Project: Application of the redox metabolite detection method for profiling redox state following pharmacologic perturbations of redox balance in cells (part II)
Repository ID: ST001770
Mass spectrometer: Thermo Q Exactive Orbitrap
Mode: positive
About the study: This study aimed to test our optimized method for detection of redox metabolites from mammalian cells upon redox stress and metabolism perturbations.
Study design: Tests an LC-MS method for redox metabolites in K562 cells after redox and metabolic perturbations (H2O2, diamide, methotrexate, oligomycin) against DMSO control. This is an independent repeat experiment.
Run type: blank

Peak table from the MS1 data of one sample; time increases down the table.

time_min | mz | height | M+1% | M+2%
10.81 | 102.091 | 2.8e4 | - | -
10.81 | 289.248 | 2.7e4 | - | -
10.81 | 229.199 | 2.7e4 | - | -
10.85 | 212.164 | 4.2e4 | - | -
10.85 | 224.164 | 3.4e4 | - | -
10.85 | 131.118 | 3.1e4 | - | -
10.85 | 190.050 | 2.6e4 | - | -
10.85 | 183.138 | 2.5e4 | - | -
10.85 | 341.269 | 2.2e4 | - | -
10.85 | 759.218 | 2.0e4 | - | -
10.85 | 220.990 | 1.9e4 | - | -
10.89 | 212.143 | 3.0e4 | - | -
10.89 | 122.970 | 2.7e4 | - | -
10.89 | 221.986 | 2.6e4 | - | -
10.89 | 83.014 | 2.6e4 | - | -
10.92 | 174.992 | 4.0e4 | - | -
10.92 | 357.282 | 3.5e4 | - | -
10.92 | 153.127 | 3.4e4 | - | -
10.92 | 186.149 | 3.2e4 | - | -
10.92 | 183.101 | 2.9e4 | - | -
10.92 | 185.153 | 2.9e4 | - | -
10.92 | 221.117 | 2.3e4 | - | -
10.96 | 253.964 | 3.8e4 | - | -
10.96 | 223.063 | 3.4e4 | - | -
10.96 | 89.060 | 3.0e4 | - | -
10.96 | 113.060 | 2.8e4 | - | -
10.96 | 107.070 | 2.2e4 | - | -
11.00 | 436.341 | 3.4e4 | - | -
11.00 | 157.122 | 3.3e4 | - | -
11.00 | 332.998 | 3.0e4 | - | -
11.00 | 353.120 | 2.9e4 | - | -
11.00 | 280.104 | 2.8e4 | - | -
11.00 | 186.185 | 2.1e4 | - | -
11.03 | 200.164 | 4.0e4 | - | -
11.03 | 84.011 | 3.8e4 | - | -
11.03 | 113.115 | 3.7e4 | - | -
11.03 | 198.112 | 3.6e4 | - | -
11.03 | 582.271 | 3.5e4 | - | -
11.03 | 178.035 | 3.2e4 | - | -
11.03 | 262.143 | 3.2e4 | - | -
11.03 | 324.216 | 3.1e4 | - | -
11.03 | 350.325 | 2.9e4 | - | -
11.03 | 136.075 | 2.8e4 | - | -
11.03 | 186.145 | 2.8e4 | - | -
11.03 | 388.253 | 2.7e4 | - | -
11.03 | 100.075 | 2.7e4 | - | -
11.03 | 341.269 | 2.6e4 | - | -
11.03 | 198.185 | 2.5e4 | - | -
11.07 | 144.065 | 3.5e4 | - | -
11.07 | 222.952 | 3.1e4 | - | -
11.07 | 244.902 | 3.0e4 | - | -
11.07 | 296.925 | 3.0e4 | - | -
11.07 | 364.135 | 2.9e4 | - | -
11.07 | 238.143 | 2.8e4 | - | -
11.07 | 272.258 | 2.7e4 | - | -
11.07 | 358.294 | 2.6e4 | - | -
11.07 | 157.133 | 2.5e4 | - | -
11.07 | 450.845 | 2.5e4 | - | -
11.07 | 202.122 | 2.3e4 | - | -
11.07 | 111.055 | 2.2e4 | - | -
11.11 | 183.101 | 3.8e4 | - | -
11.11 | 326.883 | 3.7e4 | - | -
11.11 | 204.226 | 3.5e4 | - | -
11.11 | 289.248 | 3.3e4 | - | -
11.11 | 116.107 | 3.2e4 | - | -
11.11 | 228.934 | 3.2e4 | - | -
11.11 | 217.106 | 3.0e4 | - | -
11.11 | 185.117 | 3.0e4 | - | -
11.11 | 179.990 | 2.8e4 | - | -
11.11 | 217.950 | 2.2e4 | - | -
11.14 | 207.174 | 3.9e4 | - | -
11.14 | 304.936 | 3.2e4 | - | -
11.14 | 550.216 | 2.9e4 | - | -
11.14 | 477.151 | 2.9e4 | - | -
11.14 | 297.959 | 2.9e4 | - | -
11.14 | 201.159 | 2.8e4 | - | -
11.14 | 194.154 | 2.7e4 | - | -
11.18 | 250.188 | 3.4e4 | - | -
11.18 | 482.404 | 3.0e4 | - | -
11.18 | 127.075 | 2.3e4 | - | -
11.22 | 89.060 | 3.4e4 | - | -
11.22 | 612.180 | 3.4e4 | - | -
11.22 | 169.086 | 3.3e4 | - | -
11.22 | 280.162 | 3.2e4 | - | -
11.22 | 214.180 | 3.1e4 | - | -
11.22 | 204.087 | 2.7e4 | - | -
11.22 | 560.469 | 2.7e4 | - | -
11.22 | 185.153 | 2.2e4 | - | -
11.22 | 141.138 | 2.1e4 | - | -
11.22 | 235.080 | 1.8e4 | - | -
11.25 | 373.097 | 4.0e4 | - | -
11.25 | 302.868 | 3.3e4 | - | -
11.25 | 261.120 | 2.8e4 | - | -
11.25 | 685.201 | 2.8e4 | - | -
11.25 | 438.377 | 2.7e4 | - | -
11.25 | 157.086 | 2.3e4 | - | -
11.25 | 224.164 | 2.3e4 | - | -
11.29 | 226.137 | 4.1e4 | - | -
11.29 | 74.060 | 3.4e4 | - | -
11.29 | 183.138 | 3.4e4 | - | -
11.29 | 226.904 | 3.1e4 | - | -
11.29 | 121.973 | 2.7e4 | - | -
11.29 | 147.091 | 2.2e4 | - | -
11.33 | 304.175 | 3.3e4 | - | -
11.33 | 183.028 | 3.0e4 | - | -
11.33 | 290.034 | 2.8e4 | - | -
11.33 | 109.101 | 2.7e4 | - | -
11.33 | 211.107 | 2.3e4 | - | -
11.33 | 222.112 | 2.2e4 | - | -
11.36 | 221.023 | 3.8e4 | - | -
11.36 | 250.188 | 3.3e4 | - | -
11.36 | 194.154 | 2.7e4 | - | -
11.36 | 122.970 | 2.5e4 | - | -
11.36 | 84.081 | 2.2e4 | - | -
11.36 | 146.118 | 2.1e4 | - | -
11.40 | 115.123 | 3.0e4 | - | -
11.40 | 166.064 | 2.7e4 | - | -
11.40 | 256.263 | 2.6e4 | - | -
11.40 | 289.248 | 2.6e4 | - | -
11.40 | 167.034 | 2.6e4 | - | -
11.40 | 186.145 | 2.6e4 | - | -
11.40 | 73.065 | 2.5e4 | - | -
11.40 | 198.123 | 2.4e4 | - | -
11.40 | 213.184 | 2.1e4 | - | -
11.40 | 144.174 | 2.1e4 | - | -
11.43 | 212.086 | 4.2e4 | - | -
11.43 | 179.997 | 3.3e4 | - | -
11.43 | 156.138 | 3.2e4 | - | -
11.43 | 158.081 | 2.8e4 | - | -
11.43 | 166.975 | 2.8e4 | - | -
11.43 | 223.180 | 2.5e4 | - | -
11.43 | 291.068 | 1.7e4 | - | -
11.47 | 223.096 | 2.6e4 | - | -
11.47 | 136.076 | 2.5e4 | - | -
11.47 | 371.314 | 2.3e4 | - | -
11.47 | 332.998 | 2.3e4 | - | -
11.51 | 198.112 | 3.6e4 | - | -
11.51 | 438.378 | 3.3e4 | - | -
11.51 | 223.063 | 3.1e4 | - | -
11.51 | 224.164 | 2.6e4 | - | -
11.51 | 239.931 | 2.4e4 | - | -
11.51 | 169.086 | 2.4e4 | - | -
11.51 | 170.925 | 2.4e4 | - | -
11.51 | 388.253 | 2.0e4 | - | -
11.54 | 74.060 | 3.6e4 | - | -
11.54 | 620.434 | 3.4e4 | - | -
11.54 | 194.140 | 3.0e4 | - | -
11.54 | 212.938 | 3.0e4 | - | -
11.54 | 236.953 | 2.7e4 | - | -
11.54 | 296.925 | 2.7e4 | - | -
11.54 | 314.146 | 2.1e4 | - | -
11.54 | 146.212 | 1.9e4 | - | -
11.58 | 464.143 | 3.8e4 | - | -
11.58 | 157.122 | 3.4e4 | - | -
11.58 | 275.175 | 3.3e4 | - | -
11.58 | 253.964 | 3.1e4 | - | -
11.58 | 302.868 | 2.8e4 | - | -
11.58 | 201.159 | 2.5e4 | - | -
11.58 | 252.122 | 2.4e4 | - | -
11.58 | 179.990 | 2.3e4 | - | -
11.62 | 132.102 | 4.1e4 | - | -
11.62 | 186.149 | 3.6e4 | - | -
11.62 | 142.086 | 3.1e4 | - | -
11.62 | 240.918 | 3.0e4 | - | -
11.62 | 229.235 | 2.5e4 | - | -
11.62 | 141.138 | 2.2e4 | - | -
11.62 | 80.980 | 2.1e4 | - | -
11.65 | 132.065 | 3.7e4 | - | -
11.65 | 178.035 | 3.3e4 | - | -
11.65 | 283.174 | 3.1e4 | - | -
11.65 | 256.263 | 3.1e4 | - | -
11.65 | 550.216 | 3.0e4 | - | -
11.65 | 324.216 | 2.6e4 | - | -
11.65 | 204.226 | 2.5e4 | - | -
11.69 | 89.060 | 3.8e4 | - | -
11.69 | 253.179 | 3.8e4 | - | -
11.69 | 226.904 | 3.4e4 | - | -
11.69 | 236.112 | 3.3e4 | - | -
11.69 | 708.510 | 2.6e4 | - | -
11.69 | 121.958 | 2.6e4 | - | -
11.69 | 186.145 | 2.6e4 | - | -
11.69 | 276.179 | 2.4e4 | - | -
11.69 | 282.278 | 2.0e4 | - | -
11.73 | 221.023 | 3.6e4 | - | -
11.73 | 183.101 | 3.5e4 | - | -
11.73 | 83.014 | 3.4e4 | - | -
11.73 | 302.924 | 3.2e4 | - | -
11.73 | 304.936 | 2.6e4 | - | -
11.73 | 218.984 | 2.5e4 | - | -
11.73 | 256.165 | 2.5e4 | - | -
11.73 | 686.198 | 2.4e4 | - | -
11.73 | 84.081 | 2.3e4 | - | -
11.73 | 239.128 | 2.2e4 | - | -
11.73 | 178.130 | 2.1e4 | - | -
11.76 | 177.148 | 3.7e4 | - | -
11.76 | 214.180 | 3.3e4 | - | -
11.76 | 353.120 | 3.0e4 | - | -
11.76 | 403.304 | 2.9e4 | - | -
11.76 | 336.325 | 2.8e4 | - | -
11.76 | 477.151 | 2.6e4 | - | -
